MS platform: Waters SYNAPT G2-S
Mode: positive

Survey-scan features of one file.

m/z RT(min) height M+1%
339.159 11.54 5.1e2 -
416.383 11.54 4.7e2 -
158.091 11.54 3.3e2 -
121.094 11.54 3.1e2 -
261.127 11.54 1.8e2 -
69.986 11.54 1.8e2 -
194.113 11.56 3.8e2 -
179.059 11.56 2.5e2 -
142.979 11.56 2.0e2 -
107.078 11.56 1.8e2 -
251.089 11.59 4.2e2 -
441.303 11.59 3.2e2 -
213.181 11.59 3.0e2 -
112.960 11.59 2.3e2 -
457.279 11.59 2.1e2 -
646.320 11.61 4.5e2 -
193.155 11.61 3.4e2 -
132.050 11.61 2.4e2 -
295.202 11.63 3.4e2 -
359.174 11.63 3.1e2 -
179.029 11.63 3.0e2 -
319.226 11.63 2.8e2 -
413.224 11.63 2.1e2 -
81.062 11.63 2.1e2 -
173.090 11.63 2.0e2 -
195.169 11.65 5.2e2 -
179.080 11.65 4.4e2 -
195.025 11.65 3.8e2 -
143.974 11.65 2.8e2 -
235.202 11.65 2.6e2 -
427.292 11.65 2.4e2 -
219.207 11.65 2.2e2 -
253.213 11.69 5.2e2 -
119.079 11.69 5.1e2 -
313.162 11.69 4.9e2 -
100.503 11.69 4.6e2 -
167.013 11.69 3.5e2 -
507.227 11.69 3.2e2 -
523.203 11.69 3.2e2 -
135.073 11.69 3.1e2 -
179.102 11.69 2.9e2 -
631.404 11.69 2.6e2 -
123.085 11.69 2.5e2 -
189.159 11.69 2.3e2 -
659.499 11.69 1.7e2 -
125.957 11.74 2.5e2 -
140.956 11.74 1.9e2 -
311.200 11.78 4.4e2 -
587.382 11.78 4.1e2 -
199.174 11.78 3.6e2 -
133.094 11.78 3.1e2 -
281.101 11.78 2.9e2 -
103.069 11.78 2.5e2 -
441.308 11.80 4.9e2 -
451.286 11.80 4.1e2 -
314.343 11.80 3.9e2 -
205.190 11.80 3.8e2 -
429.302 11.80 3.7e2 -
197.125 11.80 3.5e2 -
141.929 11.80 2.5e2 -
621.341 11.80 2.4e2 -
446.780 11.84 5.1e2 -
140.988 11.84 4.6e2 -
283.262 11.84 4.3e2 -
223.202 11.84 2.9e2 -
752.618 11.87 3.5e2 -
77.031 11.87 3.0e2 -
395.173 11.87 2.7e2 -
99.953 11.87 2.0e2 -
351.195 11.90 4.3e2 -
335.221 11.90 3.9e2 -
819.397 11.90 2.6e2 -
115.973 11.90 1.9e2 -
309.203 11.96 3.9e2 -
327.199 11.96 3.1e2 -
172.128 11.96 2.7e2 -
167.123 11.99 3.2e2 -
570.488 11.99 2.8e2 -
149.126 11.99 2.4e2 -
295.199 11.99 2.1e2 -
225.182 12.02 4.3e2 -
321.245 12.02 3.9e2 -
353.232 12.05 4.9e2 -
251.200 12.05 4.5e2 -
133.080 12.05 3.4e2 -
339.348 12.05 2.4e2 -
369.206 12.05 2.1e2 -
163.144 12.09 3.9e2 -
194.115 12.09 2.5e2 -
114.085 12.09 1.6e2 -
237.219 12.12 3.4e2 -
140.984 12.12 2.9e2 -
178.104 12.18 3.2e2 -
289.217 12.21 3.0e2 -
170.091 12.21 2.4e2 -
174.082 12.21 2.3e2 -
295.166 12.24 3.2e2 -
508.396 12.27 5.0e2 -
669.643 12.27 4.6e2 -
81.063 12.27 3.2e2 -
147.112 12.27 3.1e2 -
133.967 12.27 3.0e2 -
579.342 12.27 2.8e2 -
322.179 12.27 2.7e2 -
840.328 12.31 4.9e2 -
97.068 12.31 4.0e2 -
301.073 12.31 3.1e2 -
113.053 12.31 2.2e2 -
350.256 12.34 3.7e2 -
393.302 12.34 3.7e2 -
293.187 12.34 3.5e2 -
235.202 12.34 3.4e2 -
507.205 12.34 3.3e2 -
663.445 12.34 2.9e2 -
563.389 12.34 2.5e2 -
593.959 12.40 4.1e2 -
431.343 12.40 3.9e2 -
373.189 12.40 3.8e2 -
137.126 12.40 2.6e2 -
237.183 12.43 4.1e2 -
341.195 12.43 4.0e2 -
219.207 12.43 3.4e2 -
97.094 12.43 2.7e2 -
109.094 12.46 3.9e2 -
352.340 12.46 2.8e2 -
326.380 12.49 4.2e2 -
297.214 12.49 3.9e2 -
158.090 12.49 3.7e2 -
397.275 12.49 2.7e2 -
365.208 12.51 4.9e2 -
427.313 12.51 4.3e2 -
281.246 12.51 4.0e2 -
522.608 12.51 2.7e2 -
549.427 12.54 5.2e2 -
453.216 12.54 2.6e2 -
295.201 12.62 5.2e2 -
457.301 12.62 4.4e2 -
244.881 12.62 2.7e2 -
591.363 12.65 4.2e2 -
121.057 12.65 3.5e2 -
734.570 12.65 3.0e2 -
635.470 12.65 2.9e2 -
199.176 12.65 2.7e2 -
551.342 12.69 4.1e2 -
121.095 12.69 4.0e2 -
310.313 12.69 3.1e2 -
326.219 12.69 3.1e2 -
123.071 12.69 3.0e2 -
91.022 12.69 1.9e2 -
363.252 12.71 4.3e2 -
469.337 12.71 4.0e2 -
154.091 12.71 3.9e2 -
355.288 12.71 3.3e2 -
301.074 12.74 5.2e2 -
399.331 12.74 4.2e2 -
263.235 12.74 3.9e2 -
209.150 12.74 3.5e2 -
430.396 12.74 3.4e2 -
395.173 12.74 2.6e2 -
230.245 12.74 2.2e2 -
114.084 12.80 4.5e2 -
315.174 12.80 4.2e2 -
282.278 12.80 4.2e2 -
321.240 12.80 4.0e2 -
279.231 12.80 3.9e2 -
804.638 12.80 3.4e2 -
760.607 12.83 5.0e2 -
615.476 12.83 4.4e2 -
72.930 12.83 4.0e2 -
469.360 12.83 3.2e2 -
237.218 12.83 3.0e2 -
703.569 12.83 2.9e2 -
705.522 12.86 5.0e2 -
249.180 12.86 4.4e2 -
142.091 12.86 4.3e2 -
355.229 12.86 3.2e2 -
124.044 12.86 2.1e2 -
285.240 12.90 4.6e2 -
716.577 12.90 4.3e2 -
174.143 12.90 4.3e2 -
108.049 12.90 4.1e2 -
142.983 12.90 4.0e2 -
591.235 12.90 4.0e2 -
149.089 12.90 3.6e2 -
709.595 12.90 3.3e2 -
214.103 12.90 3.0e2 -
537.504 12.93 4.0e2 -
521.336 12.93 3.2e2 -
166.092 12.96 5.2e2 -
167.981 12.96 4.9e2 -
79.989 12.96 4.6e2 -
373.189 12.96 4.5e2 -
948.775 12.96 4.1e2 -
507.230 12.96 3.5e2 -
752.612 12.96 3.5e2 -
717.583 13.02 4.4e2 -
451.181 13.02 4.4e2 -
305.246 13.02 4.4e2 -
138.060 13.02 3.9e2 -
402.363 13.02 3.6e2 -
